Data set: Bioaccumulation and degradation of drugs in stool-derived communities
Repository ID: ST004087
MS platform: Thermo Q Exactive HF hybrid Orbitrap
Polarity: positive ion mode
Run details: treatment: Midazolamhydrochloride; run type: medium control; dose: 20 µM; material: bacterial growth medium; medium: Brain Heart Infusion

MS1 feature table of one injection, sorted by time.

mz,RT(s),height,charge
81.0256,33,3.6e6,-
196.9566,33,3.0e6,-
217.9772,33,2.9e6,-
429.0339,33,1.6e6,-
199.1441,33,1.2e6,-
239.1490,33,4.7e5,-
287.1965,33,4.0e6,-
147.0074,33,3.1e6,-
175.9826,33,2.4e6,-
134.9563,33,1.7e6,-
216.0879,33,9.2e5,-
232.0638,33,8.4e5,-
252.1231,34,4.5e6,-
365.9026,34,3.5e6,-
158.0634,34,2.4e6,-
97.0399,34,2.2e6,-
319.1863,34,2.2e6,-
453.3073,34,1.8e6,-
164.0741,34,9.6e5,-
152.1070,34,8.4e5,-
255.9629,34,2.7e6,-
324.8761,34,2.0e6,-
182.0811,34,1.3e6,-
184.0967,34,1.2e6,-
292.1036,34,1.2e6,-
145.9857,35,4.1e6,-
145.4893,35,2.0e6,-
223.9683,35,1.6e6,-
183.9947,35,1.5e6,-
133.1053,35,1.4e6,-
402.8902,35,3.6e6,-
111.0636,35,2.8e6,-
143.9902,35,2.0e6,-
274.1834,35,1.3e6,-
308.1339,35,1.1e6,-
165.5011,36,2.9e6,-
260.9558,36,1.5e6,-
62.9904,36,3.3e6,-
297.9630,36,2.0e6,-
161.0267,36,1.9e6,-
199.1886,36,1.1e6,-
62.0190,36,3.9e6,-
83.0166,36,1.8e6,-
246.9312,36,1.7e6,-
81.0041,37,2.7e6,-
65.9940,37,2.6e6,-
156.4853,37,1.5e6,-
157.5879,37,1.4e6,-
257.9629,37,3.5e6,-
63.0070,37,2.3e6,-
81.0311,38,2.5e6,-
168.1019,38,1.3e6,-
453.3068,38,1.6e6,-
124.0758,38,4.3e6,-
146.0600,38,3.7e6,-
160.0968,38,2.5e6,-
81.0145,38,2.5e6,-
115.0504,38,2.1e6,-
273.1808,38,1.7e6,-
274.1838,38,1.3e6,-
162.0774,39,2.9e6,-
154.0863,39,4.6e6,-
305.1706,39,4.0e6,-
204.1230,39,2.7e6,-
186.0760,39,1.4e6,-
259.1652,39,1.7e6,-
134.9563,39,1.7e6,-
217.9772,40,2.4e6,-
96.0481,40,1.7e6,-
147.0074,40,1.9e6,-
221.9679,40,1.4e6,-
170.1007,40,8.9e5,-
164.0930,40,7.1e5,-
236.9626,41,4.7e6,-
339.1373,41,2.9e6,-
301.1182,41,1.5e6,-
180.9418,41,5.7e5,-
149.0710,41,3.3e6,-
188.0917,41,1.4e6,-
104.0709,41,1.2e6,-
183.1321,41,9.8e5,-
361.0481,41,9.4e5,-
195.9366,41,6.5e5,-
224.1393,41,6.1e5,-
138.0913,41,4.0e6,-
220.9761,41,1.9e6,-
108.0446,41,1.5e6,-
151.0866,41,6.4e5,-
117.0059,42,2.5e6,-
421.2443,42,1.1e6,-
204.0866,42,9.0e5,-
241.0818,42,8.9e5,-
172.1331,42,5.6e5,-
229.1546,42,2.0e6,-
200.1111,42,9.1e5,-
209.9438,42,6.2e5,-
128.0707,42,2.5e6,-
128.5138,42,2.2e6,-
207.1856,42,1.8e6,-
370.2335,42,1.1e6,-
227.1390,43,4.8e6,-
168.0630,43,2.7e6,-
213.1023,43,1.5e6,-
263.9987,43,1.3e6,-
236.0950,43,1.2e6,-
194.1733,43,1.1e6,-
239.1389,43,6.9e5,-
177.1022,43,5.7e5,-
368.9025,43,5.5e5,-
296.0326,43,5.1e5,-
241.0269,43,5.0e5,-
142.0863,43,4.7e5,-
547.2791,43,3.7e5,-
173.1285,43,4.2e6,1
122.0966,43,3.3e6,-
241.1699,43,1.3e6,-
199.9753,43,1.3e6,-
309.1554,43,1.1e6,-
208.0969,43,1.1e6,-
237.1234,43,8.1e5,-
218.9756,43,5.5e5,-
210.1234,43,4.4e5,-
60.0449,44,2.6e6,-
201.1234,44,1.4e6,-
331.9150,44,9.3e5,-
342.0748,44,8.2e5,-
132.0656,44,7.8e5,-
296.0691,44,6.4e5,-
226.0119,44,4.3e5,-
75.1002,44,3.8e5,-
222.9717,44,3.6e5,-
110.0202,44,4.3e6,-
174.0761,44,2.4e6,-
114.0552,44,2.0e6,-
198.1127,44,9.5e5,-
301.0480,44,5.9e5,-
358.2336,44,4.3e5,-
156.0655,45,3.5e6,1
511.2550,45,9.6e5,-
196.0580,45,7.2e5,-
212.0917,45,6.9e5,-
288.1342,45,5.9e5,-
111.0205,45,9.6e5,-
358.0567,45,8.9e5,-
439.1322,45,6.1e5,-
110.5220,45,5.0e5,-
387.2024,45,4.1e5,-
529.2650,45,3.5e5,-
225.1423,45,3.3e5,-
125.0791,45,3.3e5,-
79.0350,45,3.5e6,-
98.5123,45,3.3e6,-
97.0400,45,5.1e5,-
113.0712,45,3.5e5,-
340.2229,45,3.5e5,-
266.1499,45,3.2e5,-
227.1542,46,4.6e6,1
88.1125,46,3.8e6,-
327.0889,46,1.2e6,-
159.1128,46,1.2e6,-
296.1354,46,8.1e5,-
252.1231,46,6.5e5,-
291.1343,46,5.9e5,-
202.1074,46,5.2e5,-
376.0592,46,4.7e5,-
305.8994,46,4.4e5,-
473.1165,46,4.3e5,-
345.0791,46,3.9e5,-
205.1699,46,4.7e6,1
158.0812,46,2.2e6,-
159.9692,46,2.2e6,-
291.1549,46,1.3e6,-
287.8887,46,1.1e6,-
247.1075,46,9.0e5,-
130.1591,46,7.4e5,-
359.2654,46,5.9e5,-
95.0607,46,5.4e5,-
330.9159,46,4.0e5,-
109.0226,46,3.8e5,-
103.9560,46,3.7e5,-
176.0917,47,2.2e6,-
180.1018,47,1.1e6,-
261.1445,47,1.0e6,-
223.9884,47,8.3e5,-
235.1077,47,7.2e5,-
335.0325,47,6.3e5,-
269.1132,47,5.7e5,-
280.1810,47,5.7e5,-
227.9954,47,4.8e5,-
171.1127,47,4.6e5,-
283.1654,47,4.0e5,-
138.9953,47,3.2e6,-
130.0864,47,2.0e6,-
180.9898,47,1.8e6,-
328.9154,47,1.7e6,-
317.0302,47,1.1e6,-
70.0656,47,6.9e5,-
284.1968,47,5.2e5,-
111.0555,47,4.2e5,-
319.1400,47,3.7e5,-
192.1382,47,3.2e5,-
257.1496,47,2.0e6,1
168.1132,47,1.7e6,-
186.9809,47,1.5e6,-
321.0694,47,1.4e6,1
139.9879,47,1.2e6,-
280.0431,47,1.0e6,-
200.9957,47,1.0e6,-
238.1074,47,9.7e5,-
210.1125,47,9.2e5,-
224.0117,47,8.2e5,-
425.9728,47,7.6e5,-
327.1552,47,6.1e5,-
163.0866,47,5.1e5,-
246.1335,47,5.1e5,-
169.9773,47,4.0e5,-
236.0530,47,4.0e5,-
268.1292,47,3.9e5,-
339.1550,47,3.6e5,-
112.0759,47,3.5e5,-
197.0921,48,1.7e6,-
441.2707,48,1.3e6,1
211.1264,48,1.1e6,1
493.2656,48,9.6e5,-
336.1895,48,9.5e5,-
255.1340,48,8.7e5,-
234.1336,48,8.2e5,-
279.1334,48,7.2e5,-
140.9958,48,5.8e5,-
396.2129,48,5.8e5,-
270.1812,48,4.1e5,-
178.0863,48,3.7e5,-
478.1431,48,3.4e5,-
110.0651,48,2.0e6,-
194.1037,48,6.5e5,-
252.1343,48,3.7e5,-
123.0967,48,3.6e5,-
307.9787,48,3.3e5,-
437.1167,49,1.6e6,1
423.1032,49,1.1e6,-
89.5071,49,7.0e5,-
294.0535,49,5.4e5,-
200.0853,49,4.1e5,-
303.1552,49,3.9e5,-
344.2181,49,2.9e6,1
113.9639,49,1.9e6,-
299.0326,49,1.6e6,-
200.1263,49,1.5e6,-
271.1652,49,1.5e6,1
252.1495,49,1.4e6,-
97.9691,49,1.3e6,-
266.1653,49,1.2e6,-
466.1408,49,1.2e6,-
113.0348,49,9.5e5,-
129.0659,49,7.9e5,-
328.1769,49,7.9e5,-
192.0766,49,6.4e5,-
267.1324,49,5.9e5,-
153.1022,49,5.4e5,-
139.9633,49,5.2e5,-
366.2004,49,4.9e5,-
387.0881,49,4.6e5,-
536.1060,49,4.5e5,-
464.1281,49,4.5e5,-
274.2740,49,4.3e5,-
270.0172,49,3.6e5,-
237.1345,49,3.4e5,-
136.0758,49,3.3e5,-
197.1108,49,2.5e6,-
245.1496,49,1.8e6,-
340.0590,49,9.8e5,-
326.0433,49,9.7e5,-
181.9883,49,7.2e5,-
179.0790,49,4.4e5,-
249.0057,49,3.9e5,-
192.0689,50,1.2e6,-
152.0706,50,1.1e6,-
480.1549,50,8.7e5,1
187.1077,50,7.5e5,-
360.0185,50,3.4e5,-
143.0816,50,7.5e5,-
252.0843,50,4.3e5,-
254.1500,51,9.0e5,-
266.0902,51,8.2e5,-
255.1704,51,5.7e5,-
88.1125,51,4.9e6,-
115.0868,51,1.8e6,-
268.1657,51,1.7e6,-
116.1436,51,1.6e6,-
285.0167,51,1.6e6,-
398.0217,51,1.2e6,1
477.2436,51,1.1e6,1
280.0375,51,8.4e5,-
337.1395,51,6.8e5,-
139.0866,51,4.6e5,-
239.1025,51,4.4e5,-
285.1444,51,4.2e5,-
288.1917,51,3.9e5,-
253.1534,51,3.2e5,-
136.0618,52,4.3e6,1
509.1810,52,9.8e5,1
74.5233,52,9.5e5,-
105.0701,52,7.9e5,-
313.1437,52,6.8e5,-
284.1006,52,6.1e5,-
74.5247,52,6.1e5,-
305.1132,52,4.6e5,-
579.1430,52,3.3e5,-
328.0591,52,1.2e6,-
245.0956,52,1.1e6,-
481.1381,52,7.3e5,-
113.1076,52,6.1e5,-
127.0504,52,5.9e5,-
223.1805,52,5.5e5,-
369.0858,52,4.9e5,-
467.2866,52,4.0e5,-
141.0659,52,3.4e5,-
99.0556,53,3.2e6,-
323.0801,53,2.0e6,1
238.1338,53,1.7e6,-
257.1649,53,1.5e6,-
172.0968,53,1.3e6,-
455.2614,53,9.5e5,-
141.1023,53,7.9e5,-
209.1285,53,6.7e5,-
491.2593,53,6.3e5,-
323.1269,53,3.3e5,-
324.0933,53,3.3e5,-
81.0452,53,3.2e5,-
243.1488,53,4.1e6,-
470.2613,53,1.6e6,1
177.1386,53,1.1e6,-
233.1033,53,9.1e5,-
539.2396,53,7.4e5,-
469.2772,53,7.1e5,1
485.2600,53,3.8e5,-
224.1030,53,3.5e5,-
589.3345,53,3.4e5,-
261.1269,54,4.1e6,-
183.0951,54,3.0e6,-
170.0813,54,1.9e6,-
131.0816,54,1.8e6,-
379.1063,54,8.5e5,-
154.1590,54,5.0e5,-
375.0674,54,4.1e5,-
523.1964,54,3.7e5,-
179.0452,54,3.3e5,-
524.1805,54,9.5e5,1
274.1186,54,6.7e5,-
171.0764,54,4.4e5,-
114.0552,54,3.8e6,-
338.0798,54,2.7e6,1
539.1797,54,6.0e5,-
538.1960,54,5.5e5,-
61.0402,55,4.8e6,-
210.1143,55,1.2e6,-
216.0769,55,3.6e5,-
282.1197,55,1.8e6,-
201.9910,55,1.0e6,-
238.1186,55,8.3e5,-
199.0870,55,6.6e5,-
266.0516,56,4.5e5,-
516.1638,56,4.3e5,-
193.0878,56,4.2e5,-
337.0958,56,4.0e5,-
160.9645,56,3.6e5,-
249.1346,56,9.3e5,-
262.1301,56,4.5e5,-
342.0749,56,7.6e5,-
144.0809,56,4.7e5,-
383.1013,56,3.3e5,-
215.0698,57,9.3e5,-
283.1088,57,6.8e5,-
200.1394,57,5.9e5,-
175.1230,57,5.8e5,-
501.1639,57,3.4e5,-
204.0867,57,3.5e6,1
182.0812,57,2.9e6,1
226.0686,57,2.1e6,-
244.1524,57,1.2e6,-
158.1176,57,1.0e6,-
202.1074,57,9.2e5,-
192.0878,57,7.4e5,-
285.0168,57,6.5e5,-
485.2764,57,6.3e5,-
493.1477,57,6.0e5,-
326.0434,57,5.8e5,-
483.2427,57,5.5e5,-
270.0949,57,5.3e5,-
164.0706,57,4.5e5,-
249.1444,57,4.2e5,-
280.0378,57,3.9e5,-
156.1019,57,3.3e5,-
204.1231,58,4.3e6,1
116.0708,58,3.5e6,-
294.1183,58,3.3e6,1
197.1285,58,3.0e6,-
209.1649,58,1.7e6,1
315.0637,58,1.4e6,-
515.1801,58,8.8e5,1
